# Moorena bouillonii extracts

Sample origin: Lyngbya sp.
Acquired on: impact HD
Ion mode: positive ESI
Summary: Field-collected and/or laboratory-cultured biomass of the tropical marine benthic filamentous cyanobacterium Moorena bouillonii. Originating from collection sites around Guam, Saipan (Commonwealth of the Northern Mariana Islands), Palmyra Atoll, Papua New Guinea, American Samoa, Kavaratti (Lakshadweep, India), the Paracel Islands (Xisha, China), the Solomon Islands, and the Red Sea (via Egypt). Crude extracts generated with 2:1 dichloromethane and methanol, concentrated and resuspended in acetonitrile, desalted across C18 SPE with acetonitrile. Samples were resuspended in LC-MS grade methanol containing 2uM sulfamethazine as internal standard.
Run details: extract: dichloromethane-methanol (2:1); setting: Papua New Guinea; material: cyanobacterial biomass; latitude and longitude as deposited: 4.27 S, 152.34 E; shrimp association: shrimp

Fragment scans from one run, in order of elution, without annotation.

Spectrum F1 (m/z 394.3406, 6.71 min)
| m/z | rel. int. |
|---|---|
| 134.0718 | 132 |
| 135.0756 | 12 |
| 322.2418 | 33 |
| 323.2509 | 35 |
| 324.2534 | 6 |
| 394.3402 | 999 |

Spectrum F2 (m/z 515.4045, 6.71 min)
| m/z | rel. int. |
|---|---|
| 193.1013 | 999 |
| 194.1045 | 105 |
| 237.0945 | 142 |

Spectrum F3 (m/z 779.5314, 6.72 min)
| m/z | rel. int. |
|---|---|
| 223.0468 | 31 |
| 284.9967 | 28 |
| 299.0493 | 48 |
| 311.2475 | 43 |
| 355.0623 | 115 |
| 356.0638 | 45 |
| 357.0611 | 30 |
| 359.0206 | 45 |
| 371.0946 | 31 |
| 495.2901 | 681 |
| 496.2928 | 178 |
| 497.2954 | 38 |
| 779.5305 | 999 |

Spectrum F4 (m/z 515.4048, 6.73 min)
| m/z | rel. int. |
|---|---|
| 193.1012 | 999 |
| 194.1047 | 107 |
| 237.0943 | 141 |

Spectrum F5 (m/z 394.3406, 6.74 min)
| m/z | rel. int. |
|---|---|
| 134.0718 | 124 |
| 135.0750 | 12 |
| 322.2428 | 34 |
| 323.2509 | 35 |
| 324.2526 | 9 |
| 394.3403 | 999 |

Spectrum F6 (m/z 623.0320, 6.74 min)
| m/z | rel. int. |
|---|---|
| 269.9233 | 40 |
| 289.9321 | 49 |
| 331.9436 | 86 |
| 351.9513 | 67 |
| 393.9644 | 163 |
| 413.9704 | 108 |
| 415.9668 | 104 |
| 455.9831 | 132 |
| 457.9773 | 52 |
| 475.9908 | 165 |
| 477.9854 | 289 |
| 540.0044 | 764 |
| 541.0074 | 95 |
| 558.0148 | 236 |
| 623.0318 | 999 |

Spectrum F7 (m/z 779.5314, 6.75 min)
| m/z | rel. int. |
|---|---|
| 223.0470 | 33 |
| 284.9986 | 24 |
| 299.0510 | 51 |
| 311.2478 | 36 |
| 355.0621 | 97 |
| 356.0625 | 41 |
| 357.0609 | 30 |
| 359.0206 | 36 |
| 371.0931 | 29 |
| 495.2899 | 599 |
| 496.2932 | 170 |
| 497.2977 | 31 |
| 779.5309 | 999 |

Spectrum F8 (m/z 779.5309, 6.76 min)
| m/z | rel. int. |
|---|---|
| 223.0478 | 42 |
| 284.9977 | 30 |
| 299.0509 | 65 |
| 311.2474 | 39 |
| 355.0616 | 130 |
| 356.0623 | 47 |
| 357.0614 | 36 |
| 359.0209 | 49 |
| 371.0937 | 37 |
| 495.2905 | 648 |
| 496.2937 | 170 |
| 497.2960 | 28 |
| 779.5312 | 999 |

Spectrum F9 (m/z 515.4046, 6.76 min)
| m/z | rel. int. |
|---|---|
| 193.1013 | 999 |
| 194.1048 | 109 |
| 237.0943 | 148 |

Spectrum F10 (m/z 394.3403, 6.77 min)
| m/z | rel. int. |
|---|---|
| 134.0721 | 134 |
| 135.0743 | 12 |
| 322.2433 | 32 |
| 323.2501 | 33 |
| 394.3405 | 999 |

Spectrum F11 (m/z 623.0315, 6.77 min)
| m/z | rel. int. |
|---|---|
| 289.9318 | 48 |
| 331.9438 | 91 |
| 351.9510 | 59 |
| 393.9641 | 141 |
| 413.9713 | 104 |
| 415.9666 | 95 |
| 455.9841 | 137 |
| 457.9791 | 46 |
| 475.9900 | 144 |
| 477.9852 | 278 |
| 540.0040 | 747 |
| 541.0081 | 89 |
| 558.0153 | 235 |
| 621.3065 | 41 |
| 623.0316 | 999 |

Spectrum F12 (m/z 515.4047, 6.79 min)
| m/z | rel. int. |
|---|---|
| 193.1013 | 999 |
| 194.1045 | 103 |
| 237.0946 | 138 |

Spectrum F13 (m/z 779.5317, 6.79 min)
| m/z | rel. int. |
|---|---|
| 223.0471 | 64 |
| 225.0272 | 25 |
| 281.0393 | 37 |
| 284.9985 | 59 |
| 299.0510 | 111 |
| 300.0515 | 35 |
| 311.2479 | 37 |
| 341.0080 | 27 |
| 355.0614 | 248 |
| 356.0625 | 96 |
| 357.0603 | 55 |
| 359.0204 | 91 |
| 360.0207 | 32 |
| 371.0938 | 71 |
| 372.0960 | 33 |
| 429.0831 | 52 |
| 430.0843 | 27 |
| 495.2900 | 603 |
| 496.2931 | 173 |
| 497.2961 | 35 |
| 779.5306 | 999 |

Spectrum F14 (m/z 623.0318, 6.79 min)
| m/z | rel. int. |
|---|---|
| 235.1149 | 61 |
| 289.9305 | 44 |
| 291.9269 | 41 |
| 331.9444 | 78 |
| 351.9513 | 71 |
| 353.9478 | 41 |
| 373.9554 | 38 |
| 393.9639 | 167 |
| 413.9714 | 110 |
| 415.9663 | 110 |
| 455.9834 | 170 |
| 457.9792 | 45 |
| 475.9892 | 169 |
| 477.9854 | 316 |
| 540.0037 | 802 |
| 541.0071 | 88 |
| 558.0143 | 267 |
| 559.0188 | 35 |
| 621.3041 | 43 |
| 623.0316 | 999 |

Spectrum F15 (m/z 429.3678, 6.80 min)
| m/z | rel. int. |
|---|---|
| 137.0714 | 40 |
| 149.0728 | 117 |
| 163.0904 | 166 |
| 165.0698 | 999 |
| 166.0738 | 101 |
| 175.0916 | 56 |
| 177.0703 | 197 |
| 187.0919 | 48 |
| 191.0870 | 147 |
| 205.1046 | 171 |
| 219.1221 | 94 |
| 233.1383 | 64 |
| 429.3675 | 132 |

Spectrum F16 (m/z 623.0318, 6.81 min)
| m/z | rel. int. |
|---|---|
| 235.1149 | 60 |
| 269.9239 | 43 |
| 287.9364 | 38 |
| 289.9315 | 58 |
| 291.9264 | 35 |
| 329.9499 | 36 |
| 331.9441 | 101 |
| 351.9522 | 75 |
| 353.9463 | 45 |
| 393.9643 | 190 |
| 395.9607 | 38 |
| 413.9715 | 128 |
| 415.9660 | 118 |
| 455.9839 | 165 |
| 457.9790 | 55 |
| 475.9898 | 189 |
| 477.9854 | 341 |
| 540.0042 | 859 |
| 541.0069 | 94 |
| 558.0159 | 301 |
| 621.3067 | 38 |
| 623.0313 | 999 |

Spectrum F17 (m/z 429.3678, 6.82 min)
| m/z | rel. int. |
|---|---|
| 135.0550 | 42 |
| 137.0719 | 60 |
| 149.0732 | 121 |
| 163.0901 | 175 |
| 165.0698 | 999 |
| 166.0734 | 151 |
| 173.1124 | 45 |
| 175.0917 | 70 |
| 177.0714 | 216 |
| 187.0919 | 42 |
| 191.0877 | 166 |
| 205.1045 | 191 |
| 219.1214 | 76 |
| 233.1376 | 63 |
| 429.3677 | 126 |

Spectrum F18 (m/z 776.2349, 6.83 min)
| m/z | rel. int. |
|---|---|
| 149.0215 | 55 |
| 167.0336 | 62 |
| 223.0472 | 265 |
| 225.0272 | 55 |
| 281.0389 | 99 |
| 284.9978 | 173 |
| 297.0713 | 54 |
| 299.0508 | 309 |
| 300.0514 | 96 |
| 301.0478 | 61 |
| 311.2480 | 529 |
| 312.2517 | 88 |
| 341.0103 | 71 |
| 355.0615 | 783 |
| 356.0622 | 286 |
| 357.0599 | 136 |
| 359.0206 | 277 |
| 360.0212 | 73 |
| 361.0179 | 57 |
| 371.0940 | 238 |
| 372.0935 | 102 |
| 373.0831 | 50 |
| 429.0846 | 135 |
| 430.0846 | 59 |
| 431.0819 | 50 |
| 445.1140 | 52 |
| 495.2901 | 999 |
| 496.2950 | 199 |
| 503.1045 | 40 |
| 609.3033 | 48 |

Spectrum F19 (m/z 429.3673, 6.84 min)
| m/z | rel. int. |
|---|---|
| 137.0717 | 44 |
| 149.0732 | 119 |
| 163.0903 | 160 |
| 165.0696 | 999 |
| 166.0721 | 91 |
| 175.0914 | 45 |
| 177.0711 | 174 |
| 177.1066 | 43 |
| 191.0880 | 149 |
| 205.1043 | 162 |
| 219.1210 | 83 |
| 233.1382 | 58 |
| 429.3669 | 132 |

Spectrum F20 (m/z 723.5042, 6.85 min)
| m/z | rel. int. |
|---|---|
| 127.0129 | 8 |
| 185.0222 | 8 |
| 237.2065 | 7 |
| 243.0706 | 7 |
| 285.2307 | 15 |
| 311.2484 | 56 |
| 312.2497 | 10 |
| 469.2726 | 82 |
| 470.2747 | 19 |
| 473.3049 | 8 |
| 495.2893 | 142 |
| 496.2930 | 38 |
| 497.2979 | 10 |
| 547.4719 | 12 |
| 685.4327 | 6 |
| 723.5035 | 999 |

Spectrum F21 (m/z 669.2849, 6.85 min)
| m/z | rel. int. |
|---|---|
| 283.2500 | 43 |
| 311.2851 | 48 |
| 494.1840 | 16 |
| 495.1862 | 25 |
| 559.2684 | 89 |
| 560.2731 | 46 |
| 561.2827 | 34 |
| 562.2816 | 16 |
| 567.2220 | 18 |
| 595.2460 | 384 |
| 596.2504 | 162 |
| 597.2496 | 163 |
| 598.2508 | 48 |
| 599.2591 | 26 |
| 605.3099 | 20 |
| 623.2391 | 21 |
| 633.3053 | 65 |
| 634.3170 | 66 |
| 635.3160 | 16 |
| 666.5276 | 18 |
| 667.5027 | 16 |
| 669.2841 | 999 |

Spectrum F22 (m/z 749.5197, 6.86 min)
| m/z | rel. int. |
|---|---|
| 311.2490 | 33 |
| 473.3098 | 15 |
| 495.2909 | 248 |
| 496.2933 | 55 |
| 497.2985 | 16 |
| 746.4701 | 12 |
| 749.5198 | 999 |

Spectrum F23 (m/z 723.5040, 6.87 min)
| m/z | rel. int. |
|---|---|
| 97.0007 | 7 |
| 127.0127 | 6 |
| 211.1892 | 6 |
| 237.2057 | 11 |
| 285.2305 | 17 |
| 311.2489 | 87 |
| 312.2516 | 13 |
| 447.2946 | 6 |
| 467.2568 | 9 |
| 469.2739 | 85 |
| 470.2782 | 24 |
| 473.3044 | 12 |
| 495.2890 | 146 |
| 496.2953 | 40 |
| 497.3061 | 14 |
| 547.4705 | 22 |
| 721.2750 | 10 |
| 723.5030 | 999 |

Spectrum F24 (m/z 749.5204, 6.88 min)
| m/z | rel. int. |
|---|---|
| 237.2058 | 13 |
| 311.2483 | 40 |
| 473.3070 | 11 |
| 495.2897 | 217 |
| 496.2940 | 57 |
| 497.2975 | 10 |
| 749.5193 | 999 |

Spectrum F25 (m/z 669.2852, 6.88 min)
| m/z | rel. int. |
|---|---|
| 283.2503 | 30 |
| 311.2834 | 31 |
| 495.1869 | 21 |
| 559.2693 | 90 |
| 560.2711 | 50 |
| 561.2866 | 25 |
| 567.2253 | 19 |
| 595.2459 | 389 |
| 596.2492 | 156 |
| 597.2473 | 149 |
| 598.2533 | 56 |
| 599.2578 | 18 |
| 605.3044 | 16 |
| 623.2418 | 32 |
| 633.3055 | 53 |
| 634.3126 | 64 |
| 635.3178 | 16 |
| 641.2605 | 18 |
| 641.2872 | 16 |
| 669.2851 | 999 |

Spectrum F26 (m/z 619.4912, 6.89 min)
| m/z | rel. int. |
|---|---|
| 121.0359 | 47 |
| 207.0818 | 95 |
| 235.1151 | 862 |
| 236.1189 | 130 |
| 269.9230 | 45 |
| 289.9314 | 56 |
| 291.1818 | 78 |
| 331.9449 | 113 |
| 351.9516 | 73 |
| 353.9466 | 46 |
| 393.9641 | 222 |
| 395.9600 | 45 |
| 413.9714 | 147 |
| 415.9664 | 126 |
| 455.9827 | 183 |
| 457.9790 | 58 |
| 475.9910 | 217 |
| 477.9854 | 372 |
| 540.0038 | 999 |
| 541.0057 | 64 |
| 558.0157 | 326 |

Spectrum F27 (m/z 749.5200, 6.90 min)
| m/z | rel. int. |
|---|---|
| 237.2072 | 10 |
| 311.2470 | 30 |
| 312.2512 | 13 |
| 495.2905 | 235 |
| 496.2943 | 66 |
| 497.2999 | 11 |
| 749.5202 | 999 |

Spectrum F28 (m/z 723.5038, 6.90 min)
| m/z | rel. int. |
|---|---|
| 95.0558 | 9 |
| 237.2067 | 17 |
| 285.2319 | 15 |
| 311.2471 | 232 |
| 312.2501 | 24 |
| 469.2734 | 107 |
| 470.2736 | 27 |
| 473.3058 | 11 |
| 495.2907 | 155 |
| 496.2948 | 47 |
| 497.3018 | 16 |
| 547.4688 | 40 |
| 548.4730 | 13 |
| 721.2752 | 20 |
| 721.4012 | 18 |
| 723.5044 | 999 |

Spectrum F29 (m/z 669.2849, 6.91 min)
| m/z | rel. int. |
|---|---|
| 283.2531 | 157 |
| 284.2548 | 49 |
| 311.2830 | 162 |
| 312.2815 | 32 |
| 430.3091 | 42 |
| 495.1949 | 39 |
| 559.2706 | 92 |
| 560.2744 | 74 |
| 561.2765 | 29 |
| 593.2762 | 37 |
| 595.2475 | 632 |
| 596.2480 | 330 |
| 597.2444 | 270 |
| 598.2504 | 84 |
| 599.2509 | 55 |
| 605.3102 | 30 |
| 633.3058 | 80 |
| 634.3180 | 60 |
| 635.3140 | 27 |
| 641.2459 | 38 |
| 666.5283 | 65 |
| 667.3499 | 45 |
| 667.5355 | 38 |
| 669.2858 | 999 |

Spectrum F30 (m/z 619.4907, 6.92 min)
| m/z | rel. int. |
|---|---|
| 121.0356 | 44 |
| 207.0822 | 111 |
| 235.1151 | 982 |
| 236.1184 | 126 |
| 289.9305 | 65 |
| 291.1817 | 80 |
| 331.9444 | 118 |
| 351.9509 | 91 |
| 353.9475 | 48 |
| 393.9637 | 204 |
| 413.9711 | 128 |
| 415.9673 | 144 |
| 455.9834 | 181 |
| 457.9787 | 59 |
| 475.9890 | 219 |
| 477.9855 | 352 |
| 540.0042 | 999 |
| 541.0075 | 78 |
| 558.0158 | 320 |

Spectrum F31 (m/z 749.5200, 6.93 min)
| m/z | rel. int. |
|---|---|
| 311.2475 | 30 |
| 312.2489 | 13 |
| 469.2755 | 10 |
| 495.2892 | 239 |
| 496.2932 | 63 |
| 497.2927 | 11 |
| 749.5194 | 999 |

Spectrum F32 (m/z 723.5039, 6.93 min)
| m/z | rel. int. |
|---|---|
| 97.0723 | 24 |
| 121.0769 | 20 |
| 135.0927 | 25 |
| 137.1091 | 21 |
| 237.2050 | 40 |
| 285.2296 | 34 |
| 311.2480 | 492 |
| 312.2509 | 67 |
| 469.2733 | 70 |
| 470.2756 | 27 |
| 495.2875 | 166 |
| 496.2912 | 38 |
| 497.3043 | 30 |
| 547.4700 | 171 |
| 685.4343 | 21 |
| 721.2795 | 67 |
| 721.4038 | 54 |
| 723.5031 | 999 |

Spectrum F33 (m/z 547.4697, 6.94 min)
| m/z | rel. int. |
|---|---|
| 69.0342 | 63 |
| 81.0378 | 63 |
| 93.0417 | 70 |
| 95.0552 | 185 |
| 97.0729 | 70 |
| 107.0560 | 149 |
| 109.0729 | 286 |
| 121.0748 | 69 |
| 123.0538 | 63 |
| 123.0939 | 117 |
| 125.0334 | 65 |
| 135.0545 | 78 |
| 135.0928 | 253 |
| 137.1081 | 199 |
| 139.0890 | 83 |
| 149.1089 | 155 |
| 151.0870 | 56 |
| 168.0787 | 175 |
| 205.1013 | 85 |
| 207.0811 | 118 |
| 219.1921 | 92 |
| 235.1176 | 102 |
| 237.2074 | 183 |
| 247.1482 | 61 |
| 291.1797 | 260 |
| 298.3407 | 65 |
| 406.3242 | 656 |
| 407.3288 | 174 |
| 487.3670 | 59 |
| 489.3411 | 59 |
| 493.9988 | 84 |
| 544.4343 | 791 |
| 544.5442 | 346 |
| 545.4301 | 865 |
| 545.5415 | 191 |
| 547.4681 | 999 |

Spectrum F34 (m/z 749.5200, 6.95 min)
| m/z | rel. int. |
|---|---|
| 311.2479 | 36 |
| 469.2721 | 12 |
| 495.2899 | 240 |
| 496.2923 | 71 |
| 497.2936 | 13 |
| 749.5194 | 999 |

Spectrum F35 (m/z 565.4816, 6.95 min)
| m/z | rel. int. |
|---|---|
| 83.0548 | 43 |
| 95.0558 | 79 |
| 97.0712 | 51 |
| 109.0732 | 49 |
| 121.0750 | 64 |
| 123.0903 | 63 |
| 135.0925 | 78 |
| 149.1097 | 60 |
| 219.1944 | 57 |
| 237.2062 | 116 |
| 311.2477 | 999 |
| 312.2509 | 190 |
| 547.4692 | 207 |
| 548.4733 | 96 |
| 565.4798 | 68 |

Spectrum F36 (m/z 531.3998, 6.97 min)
| m/z | rel. int. |
|---|---|
| 191.0855 | 999 |
| 192.0885 | 122 |
| 209.0986 | 147 |
| 251.0324 | 55 |
| 253.0912 | 163 |
| 528.5504 | 94 |
| 529.5504 | 43 |
| 531.3986 | 89 |

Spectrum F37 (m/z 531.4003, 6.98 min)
| m/z | rel. int. |
|---|---|
| 191.0854 | 999 |
| 192.0899 | 94 |
| 209.0973 | 104 |
| 251.0329 | 81 |
| 253.0897 | 136 |
| 528.5465 | 105 |
| 529.5515 | 94 |
| 531.4011 | 79 |

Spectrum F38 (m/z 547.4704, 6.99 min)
| m/z | rel. int. |
|---|---|
| 81.0379 | 67 |
| 93.0389 | 53 |
| 95.0563 | 114 |
| 97.0352 | 52 |
| 97.0740 | 73 |
| 100.0823 | 56 |
| 109.0741 | 86 |
| 121.0745 | 134 |
| 123.0882 | 76 |
| 125.0338 | 73 |
| 135.0924 | 48 |
| 146.0951 | 67 |
| 151.0539 | 73 |
| 168.0794 | 127 |
| 195.0793 | 91 |
| 209.0632 | 56 |
| 219.1925 | 64 |
| 235.1169 | 105 |
| 237.2059 | 67 |
| 250.1686 | 69 |
| 251.1125 | 52 |
| 280.2130 | 57 |
| 291.1788 | 96 |
| 293.2061 | 50 |
| 377.1840 | 56 |
| 406.3236 | 681 |
| 407.3249 | 240 |
| 408.3286 | 56 |
| 459.3403 | 55 |
| 494.0040 | 61 |
| 505.3991 | 62 |
| 544.4337 | 999 |
| 544.5430 | 308 |
| 545.3505 | 75 |
| 545.4400 | 775 |
| 545.5530 | 164 |

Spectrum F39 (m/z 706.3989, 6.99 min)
| m/z | rel. int. |
|---|---|
| 355.0592 | 41 |
| 559.2693 | 750 |
| 560.2708 | 313 |
| 561.2743 | 83 |
| 587.2665 | 151 |
| 588.2668 | 69 |
| 619.2914 | 999 |
| 620.2944 | 467 |
| 621.2963 | 77 |

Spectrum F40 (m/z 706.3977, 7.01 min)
| m/z | rel. int. |
|---|---|
| 559.2686 | 710 |
| 560.2727 | 285 |
| 561.2759 | 50 |
| 587.2661 | 145 |
| 588.2668 | 68 |
| 619.2919 | 999 |
| 620.2937 | 426 |
| 621.2985 | 100 |
